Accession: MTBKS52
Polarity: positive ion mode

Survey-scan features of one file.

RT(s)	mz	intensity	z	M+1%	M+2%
803	256.925	1.0e1	-	-	-
803	163.985	7.1e0	-	-	-
804	128.951	6.1e0	-	-	-
804	124.972	7.2e0	-	-	-
805	112.523	2.7e1	-	-	-
805	126.982	5.1e0	-	-	-
806	113.969	2.7e1	-	-	-
806	140.961	1.3e1	-	-	-
806	531.412	5.1e0	-	-	-
807	443.344	1.2e1	-	-	-
807	125.973	9.8e0	-	-	-
807	145.956	2.3e1	-	-	-
807	154.977	2.0e1	-	-	-
807	142.995	1.4e1	-	-	-
807	487.384	1.2e1	-	-	-
807	111.115	5.1e0	-	-	-
808	483.284	2.1e1	-	-	-
808	113.020	3.2e1	-	-	-
809	465.277	4.4e1	-	-	-
809	539.195	2.7e1	-	-	-
809	245.884	1.9e1	-	-	-
809	290.619	1.2e1	-	-	-
809	223.999	2.7e1	-	-	-
809	186.001	1.0e1	-	-	-
809	101.012	9.7e0	-	-	-
809	187.984	5.1e0	-	-	-
810	117.968	1.4e1	-	-	-
811	101.076	2.0e1	-	-	-
811	450.419	4.6e0	-	-	-
811	113.973	2.3e1	-	-	-
812	312.270	3.6e1	-	-	-
812	505.261	2.4e1	-	-	-
812	142.958	4.5e0	-	-	-
812	140.999	4.3e1	-	-	-
812	158.965	1.3e1	-	-	-
812	178.998	1.2e1	-	-	-
812	140.955	1.2e1	-	-	-
812	111.778	4.1e0	-	-	-
813	113.021	3.5e1	-	-	-
813	117.962	8.0e0	-	-	-
814	447.269	2.6e1	-	-	-
814	284.910	1.4e1	-	-	-
814	313.917	1.2e1	-	-	-
814	163.989	7.1e0	-	-	-
814	536.196	5.1e0	-	-	-
814	145.963	3.3e1	-	-	-
814	142.996	1.5e1	-	-	-
815	117.966	1.2e1	-	-	-
815	101.011	8.1e0	-	-	-
815	271.105	4.1e0	-	-	-
815	115.969	3.6e1	-	-	-
815	447.256	2.5e1	-	-	-
815	578.199	7.8e0	-	-	-
815	790.606	6.1e0	-	-	-
815	110.520	5.1e0	-	-	-
816	113.967	2.1e1	-	-	-
816	185.999	1.1e1	-	-	-
817	141.959	3.5e1	-	-	-
817	101.072	1.9e1	-	-	-
817	539.191	2.4e1	-	-	-
817	165.991	2.2e1	-	-	-
818	258.920	9.1e0	-	-	-
818	178.995	1.0e1	-	-	-
819	312.263	2.4e1	-	-	-
819	110.020	2.1e1	-	-	-
819	138.979	1.4e1	-	-	-
819	101.012	1.1e1	-	-	-
820	195.999	8.7e0	-	-	-
820	101.074	2.4e1	-	-	-
821	101.972	7.1e0	-	-	-
822	302.989	1.7e1	-	-	-
823	112.961	6.8e0	-	-	-
823	312.279	1.0e1	-	-	-
824	141.002	4.3e1	-	-	-
824	223.994	3.5e1	-	-	-
824	539.203	1.5e1	-	-	-
824	140.957	1.1e1	-	-	-
824	377.343	4.1e0	-	-	-
824	113.969	2.3e1	-	-	-
824	114.018	1.3e1	-	-	-
824	101.017	9.1e0	-	-	-
825	313.922	9.1e0	-	-	-
825	112.521	3.2e1	-	-	-
825	256.929	1.1e1	-	-	-
826	142.996	2.0e1	-	-	-
827	137.971	2.1e1	-	-	-
827	100.014	2.6e1	-	-	-
827	101.516	9.1e0	-	-	-
827	174.969	5.1e0	-	-	-
828	186.987	3.4e1	-	-	-
828	100.961	9.1e0	-	-	-
828	142.989	1.9e1	-	-	-
829	201.015	1.3e1	-	-	-
829	245.886	2.3e1	-	-	-
829	101.011	1.2e1	-	-	-
830	241.897	3.0e1	-	-	-
830	452.410	9.1e0	-	-	-
830	153.965	8.1e0	-	-	-
831	443.335	8.8e0	-	-	-
831	113.969	1.8e1	-	-	-
831	102.127	7.1e0	-	-	-
831	291.904	6.1e0	-	-	-
832	241.891	2.5e1	-	-	-
832	101.969	1.0e1	-	-	-
832	178.999	1.1e1	-	-	-
833	154.975	1.8e1	-	-	-
834	145.960	2.3e1	-	-	-
834	138.983	2.1e1	-	-	-
834	137.970	1.2e1	-	-	-
834	169.990	5.1e0	-	-	-
835	186.989	3.7e1	-	-	-
835	663.467	8.7e0	-	-	-
836	101.970	6.1e0	-	-	-
836	185.993	7.1e0	-	-	-
837	580.597	6.1e0	-	-	-
837	141.965	4.2e1	-	-	-
837	628.575	7.1e0	-	-	-
838	284.920	2.0e1	-	-	-
838	702.535	9.1e0	-	-	-
838	566.546	8.3e0	-	-	-
838	138.980	2.2e1	-	-	-
839	117.964	1.0e1	-	-	-
840	101.080	1.7e1	-	-	-
840	619.444	8.1e0	-	-	-
841	142.997	2.4e1	-	-	-
841	284.925	1.8e1	-	-	-
841	835.648	4.1e0	-	-	-
841	100.958	8.1e0	-	-	-
841	149.023	8.1e0	-	-	-
841	111.978	6.5e0	-	-	-
841	215.897	6.4e0	-	-	-
842	102.134	7.1e0	-	-	-
842	141.989	4.2e1	-	-	-
842	101.513	1.5e1	-	-	-
842	540.554	1.1e1	-	-	-
842	751.559	6.1e0	-	-	-
842	302.908	5.1e0	-	-	-
843	141.000	3.9e1	-	-	-
843	100.018	2.1e1	-	-	-
843	438.403	8.1e0	-	-	-
843	108.025	4.1e0	-	-	-
843	165.997	1.6e1	-	-	-
843	112.977	7.1e0	-	-	-
843	113.521	6.1e0	-	-	-
843	111.975	6.1e0	-	-	-
844	145.960	2.6e1	-	-	-
844	154.969	1.1e1	-	-	-
844	195.999	5.1e0	-	-	-
844	126.968	6.1e0	-	-	-
844	147.959	5.1e0	-	-	-
845	142.992	2.0e1	-	-	-
845	144.993	1.6e1	-	-	-
845	716.583	6.1e0	-	-	-
845	455.419	4.2e0	-	-	-
845	223.998	3.2e1	-	-	-
845	113.968	2.5e1	-	-	-
845	531.388	1.0e1	-	-	-
845	746.555	9.1e0	-	-	-
845	112.977	7.1e0	-	-	-
846	114.017	9.1e0	-	-	-
846	284.918	2.5e1	-	-	-
846	449.261	1.3e1	-	-	-
846	730.600	6.1e0	-	-	-
847	541.194	2.3e1	-	-	-
847	751.500	8.1e0	-	-	-
847	564.559	5.1e0	-	-	-
847	279.238	2.6e1	-	-	-
847	114.020	9.1e0	-	-	-
847	480.459	8.7e0	-	-	-
848	156.997	1.3e1	-	-	-
848	554.587	6.1e0	-	-	-
848	271.602	9.1e0	-	-	-
849	101.510	1.4e1	-	-	-
849	483.286	1.6e1	-	-	-
849	101.014	1.4e1	-	-	-
850	448.275	3.3e1	-	-	-
850	115.972	2.3e1	-	-	-
850	702.529	1.1e1	-	-	-
850	453.782	6.1e0	-	-	-
850	149.025	4.3e0	-	-	-
850	270.109	3.7e1	-	-	-
850	311.270	3.7e1	-	-	-
850	452.427	1.3e1	-	-	-
850	663.464	1.2e1	-	-	-
850	270.601	1.0e1	-	-	-
850	685.138	6.1e0	-	-	-
851	245.892	2.3e1	-	-	-
851	125.971	9.1e0	-	-	-
851	352.327	8.1e0	-	-	-
851	223.997	3.3e1	-	-	-
851	101.076	2.6e1	-	-	-
851	540.190	1.1e1	-	-	-
851	564.569	1.1e1	-	-	-
851	338.345	1.0e1	-	-	-
851	703.571	5.9e0	-	-	-
852	466.272	3.6e1	-	-	-
852	468.471	7.1e0	-	-	-
852	114.015	6.1e0	-	-	-
853	186.986	3.5e1	-	-	-
853	526.449	1.5e1	-	-	-
